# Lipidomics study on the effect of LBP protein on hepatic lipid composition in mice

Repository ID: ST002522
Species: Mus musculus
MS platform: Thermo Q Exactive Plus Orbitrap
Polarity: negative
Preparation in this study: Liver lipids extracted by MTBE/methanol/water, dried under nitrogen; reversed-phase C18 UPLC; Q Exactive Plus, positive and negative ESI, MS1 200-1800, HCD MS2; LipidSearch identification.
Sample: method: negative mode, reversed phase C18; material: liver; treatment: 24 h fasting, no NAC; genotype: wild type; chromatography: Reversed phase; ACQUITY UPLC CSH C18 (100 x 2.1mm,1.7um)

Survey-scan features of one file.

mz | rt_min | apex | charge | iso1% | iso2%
618.3961 | 4.19 | 6.5e4 | - | - | -
301.1659 | 4.19 | 6.0e4 | - | - | -
372.2438 | 4.19 | 5.9e4 | - | - | -
428.3170 | 4.19 | 5.8e4 | - | - | -
391.2092 | 4.19 | 5.8e4 | - | - | -
395.2214 | 4.19 | 5.8e4 | - | - | -
492.1947 | 4.19 | 5.7e4 | - | - | -
467.3203 | 4.22 | 7.5e5 | 1 | 35 | -
206.9722 | 4.22 | 7.2e5 | - | - | -
232.9308 | 4.22 | 7.0e5 | 1 | 20 | -
299.9189 | 4.22 | 5.0e5 | 1 | 16 | -
384.1609 | 4.22 | 3.6e5 | 1 | 26 | -
256.9549 | 4.22 | 2.7e5 | - | - | -
576.8642 | 4.22 | 2.1e5 | - | - | -
467.1897 | 4.22 | 1.5e5 | - | - | -
644.8518 | 4.22 | 1.2e5 | - | - | -
592.4022 | 4.22 | 1.0e5 | - | - | -
429.1125 | 4.22 | 9.7e4 | - | - | -
371.9006 | 4.22 | 9.5e4 | - | - | -
248.9217 | 4.22 | 8.5e4 | - | - | -
221.9024 | 4.22 | 7.9e4 | - | - | -
364.8746 | 4.22 | 7.1e4 | - | - | -
289.0677 | 4.22 | 6.7e4 | - | - | -
221.0815 | 4.22 | 6.6e4 | - | - | -
712.8388 | 4.22 | 5.9e4 | - | - | -
351.8674 | 4.22 | 5.8e4 | - | - | -
583.4760 | 4.24 | 3.6e5 | 1 | 37 | -
452.9228 | 4.24 | 3.4e5 | - | - | -
243.0619 | 4.24 | 3.2e5 | - | - | -
357.1663 | 4.24 | 3.1e5 | - | - | -
433.1131 | 4.24 | 2.6e5 | 1 | 20 | 37
233.9297 | 4.24 | 2.3e5 | - | - | -
510.1537 | 4.24 | 2.3e5 | 1 | 36 | -
394.8911 | 4.24 | 2.3e5 | - | - | -
534.3565 | 4.24 | 2.2e5 | - | - | -
362.9408 | 4.24 | 1.9e5 | - | - | -
347.2407 | 4.24 | 1.3e5 | - | - | -
294.9532 | 4.24 | 1.3e5 | - | - | -
301.2383 | 4.24 | 1.3e5 | - | - | -
432.1139 | 4.24 | 1.2e5 | - | - | -
650.8686 | 4.24 | 1.1e5 | - | - | -
440.1722 | 4.24 | 1.1e5 | - | - | -
393.8936 | 4.24 | 1.1e5 | - | - | -
582.4796 | 4.24 | 9.9e4 | - | - | -
388.8750 | 4.24 | 8.4e4 | - | - | -
210.9493 | 4.24 | 8.3e4 | - | - | -
398.1615 | 4.24 | 8.2e4 | - | - | -
221.0243 | 4.24 | 7.6e4 | - | - | -
573.1105 | 4.24 | 7.1e4 | - | - | -
437.2005 | 4.24 | 6.2e4 | - | - | -
718.8562 | 4.24 | 5.9e4 | - | - | -
604.8727 | 4.24 | 5.8e4 | - | - | -
375.1344 | 4.26 | 2.8e5 | - | - | -
236.1051 | 4.26 | 1.8e5 | - | - | -
666.6053 | 4.26 | 1.0e5 | 1 | 48 | -
526.8488 | 4.26 | 9.8e4 | - | - | -
441.2263 | 4.26 | 7.9e4 | - | - | -
338.1972 | 4.26 | 7.8e4 | - | - | -
343.2645 | 4.26 | 6.2e4 | - | - | -
406.8807 | 4.26 | 6.0e4 | - | - | -
416.0750 | 4.26 | 5.8e4 | - | - | -
242.9433 | 4.28 | 4.8e5 | - | - | -
692.6203 | 4.28 | 3.0e5 | 1 | 44 | -
609.4912 | 4.28 | 1.9e5 | - | - | -
701.3452 | 4.28 | 1.6e5 | 1 | 49 | -
817.5995 | 4.28 | 1.5e5 | 1 | 58 | -
694.6349 | 4.28 | 1.4e5 | 1 | 53 | -
680.6207 | 4.28 | 6.6e4 | - | - | -
620.4120 | 4.30 | 6.2e5 | 1 | 51 | -
410.1766 | 4.30 | 2.2e5 | 1 | 32 | -
226.9656 | 4.30 | 1.5e5 | - | - | -
349.2361 | 4.30 | 1.1e5 | - | - | -
463.2165 | 4.30 | 1.1e5 | - | - | -
547.3077 | 4.30 | 7.3e4 | - | - | -
929.5774 | 4.30 | 6.0e4 | - | - | -
279.0389 | 4.30 | 5.8e4 | - | - | -
646.4276 | 4.33 | 7.0e5 | 1 | 54 | 15
400.1468 | 4.33 | 4.8e5 | 1 | 32 | 37
235.9258 | 4.33 | 3.5e5 | - | - | -
249.9778 | 4.33 | 3.1e5 | - | - | -
695.5646 | 4.33 | 3.0e5 | - | - | -
693.5489 | 4.33 | 2.9e5 | - | - | -
399.2557 | 4.33 | 1.9e5 | - | - | -
635.5073 | 4.33 | 1.7e5 | - | - | -
472.1764 | 4.33 | 1.4e5 | - | - | -
267.1437 | 4.33 | 1.4e5 | - | - | -
651.4483 | 4.33 | 1.0e5 | 1 | 38 | -
398.8863 | 4.33 | 9.9e4 | - | - | -
443.2235 | 4.33 | 8.5e4 | - | - | -
417.2243 | 4.33 | 8.0e4 | - | - | -
400.9091 | 4.33 | 7.3e4 | - | - | -
812.5082 | 4.33 | 7.0e4 | - | - | -
882.5506 | 4.33 | 6.4e4 | - | - | -
750.6147 | 4.33 | 6.3e4 | - | - | -
415.2274 | 4.33 | 5.9e4 | - | - | -
514.8931 | 4.35 | 5.0e5 | 1 | 11 | -
248.9607 | 4.35 | 3.8e5 | - | - | -
396.8909 | 4.35 | 2.4e5 | - | - | -
372.9014 | 4.35 | 1.9e5 | - | - | -
588.8984 | 4.35 | 1.6e5 | - | - | -
493.2056 | 4.35 | 1.6e5 | - | - | -
309.1740 | 4.35 | 1.5e5 | - | - | -
472.3468 | 4.35 | 1.4e5 | - | - | -
449.1614 | 4.35 | 1.3e5 | - | - | -
649.4329 | 4.35 | 1.1e5 | 1 | 39 | -
429.1787 | 4.35 | 1.1e5 | - | - | -
810.4930 | 4.35 | 1.1e5 | - | - | -
832.5350 | 4.35 | 9.8e4 | - | - | -
391.2254 | 4.35 | 9.3e4 | - | - | -
322.8866 | 4.35 | 8.2e4 | - | - | -
594.8372 | 4.35 | 7.7e4 | - | - | -
535.3600 | 4.35 | 6.9e4 | - | - | -
325.9063 | 4.35 | 6.6e4 | - | - | -
228.9597 | 4.35 | 6.3e4 | - | - | -
766.4396 | 4.35 | 6.0e4 | - | - | -
378.9183 | 4.37 | 8.1e5 | - | - | -
457.2978 | 4.37 | 6.9e5 | 1 | 30 | -
446.9058 | 4.37 | 5.7e5 | 1 | 10 | -
310.9308 | 4.37 | 4.2e5 | - | - | -
473.2693 | 4.37 | 3.9e5 | 1 | 23 | -
384.9352 | 4.37 | 3.5e5 | - | - | -
440.8888 | 4.37 | 3.5e5 | - | - | -
508.8761 | 4.37 | 3.0e5 | - | - | -
582.8813 | 4.37 | 2.9e5 | - | - | -
325.1842 | 4.37 | 2.7e5 | 1 | 20 | -
520.9101 | 4.37 | 2.7e5 | - | - | -
446.3311 | 4.37 | 2.2e5 | - | - | -
536.1689 | 4.37 | 2.1e5 | 1 | 34 | -
440.3205 | 4.37 | 2.0e5 | 1 | 33 | -
483.2225 | 4.37 | 1.9e5 | 1 | 27 | -
328.9036 | 4.37 | 1.7e5 | - | - | -
466.1873 | 4.37 | 1.7e5 | - | - | -
456.1293 | 4.37 | 1.6e5 | - | - | -
660.4292 | 4.37 | 1.3e5 | 1 | 39 | -
767.4382 | 4.37 | 1.0e5 | - | - | -
464.8784 | 4.37 | 1.0e5 | - | - | -
599.1262 | 4.37 | 1.0e5 | - | - | -
297.1529 | 4.37 | 9.1e4 | - | - | -
544.2682 | 4.37 | 8.7e4 | - | - | -
386.2370 | 4.37 | 8.3e4 | - | - | -
456.8620 | 4.37 | 8.2e4 | - | - | -
532.8661 | 4.37 | 7.2e4 | - | - | -
830.5186 | 4.37 | 6.8e4 | - | - | -
656.8859 | 4.37 | 6.1e4 | - | - | -
207.1022 | 4.37 | 6.0e4 | - | - | -
601.4131 | 4.37 | 5.9e4 | - | - | -
1470.1818 | 4.40 | 7.5e5 | - | - | -
524.2784 | 4.40 | 7.3e5 | 1 | 29 | -
208.0645 | 4.40 | 7.3e5 | - | - | -
379.1793 | 4.40 | 5.2e5 | - | - | -
478.2940 | 4.40 | 4.4e5 | 1 | 25 | -
304.9139 | 4.40 | 3.4e5 | - | - | -
787.4564 | 4.40 | 3.3e5 | 1 | 49 | -
639.5578 | 4.40 | 3.3e5 | 1 | 51 | -
794.4985 | 4.40 | 2.3e5 | 1 | 43 | -
530.8666 | 4.40 | 2.1e5 | - | - | -
311.1686 | 4.40 | 2.0e5 | - | - | -
456.3015 | 4.40 | 2.0e5 | - | - | -
476.2781 | 4.40 | 2.0e5 | 1 | 30 | -
927.5599 | 4.40 | 2.0e5 | 1 | 65 | -
813.4708 | 4.40 | 1.9e5 | 1 | 47 | -
727.4560 | 4.40 | 1.5e5 | 1 | 53 | 46
563.5050 | 4.40 | 1.3e5 | - | - | -
524.2991 | 4.40 | 1.3e5 | - | - | -
301.2227 | 4.40 | 1.3e5 | - | - | -
458.8617 | 4.40 | 1.2e5 | - | - | -
794.5932 | 4.40 | 1.1e5 | - | - | -
353.2001 | 4.40 | 1.0e5 | - | - | -
236.0959 | 4.40 | 1.0e5 | - | - | -
464.3144 | 4.40 | 9.1e4 | - | - | -
592.8381 | 4.40 | 8.9e4 | - | - | -
844.4938 | 4.40 | 8.8e4 | - | - | -
536.8841 | 4.40 | 8.7e4 | - | - | -
750.4747 | 4.40 | 8.1e4 | - | - | -
402.3012 | 4.40 | 7.9e4 | - | - | -
384.1767 | 4.40 | 7.6e4 | - | - | -
514.2240 | 4.40 | 6.9e4 | - | - | -
492.8988 | 4.40 | 6.7e4 | - | - | -
677.1395 | 4.40 | 6.0e4 | - | - | -
1528.1081 | 4.40 | 5.9e4 | - | - | -
838.4908 | 4.40 | 5.8e4 | - | - | -
500.2784 | 4.42 | 5.1e5 | 1 | 30 | -
316.9477 | 4.42 | 4.2e5 | - | - | -
455.3183 | 4.42 | 3.0e5 | - | - | -
327.2537 | 4.42 | 2.7e5 | 1 | 22 | -
397.1686 | 4.42 | 2.6e5 | - | - | -
377.2727 | 4.42 | 2.6e5 | 1 | 24 | -
859.5707 | 4.42 | 2.5e5 | 1 | 49 | -
339.1998 | 4.42 | 2.5e5 | 1 | 18 | -
842.2826 | 4.42 | 2.1e5 | 1 | 66 | 24
1063.6570 | 4.42 | 1.4e5 | 1 | 67 | -
568.2689 | 4.42 | 1.4e5 | - | - | -
826.4881 | 4.42 | 9.6e4 | 1 | 52 | -
582.5112 | 4.42 | 9.4e4 | - | - | -
845.4916 | 4.42 | 8.9e4 | - | - | -
463.2732 | 4.42 | 8.5e4 | - | - | -
839.4903 | 4.42 | 8.4e4 | - | - | -
524.8495 | 4.42 | 7.9e4 | - | - | -
332.9218 | 4.42 | 7.4e4 | - | - | -
698.3630 | 4.42 | 7.3e4 | - | - | -
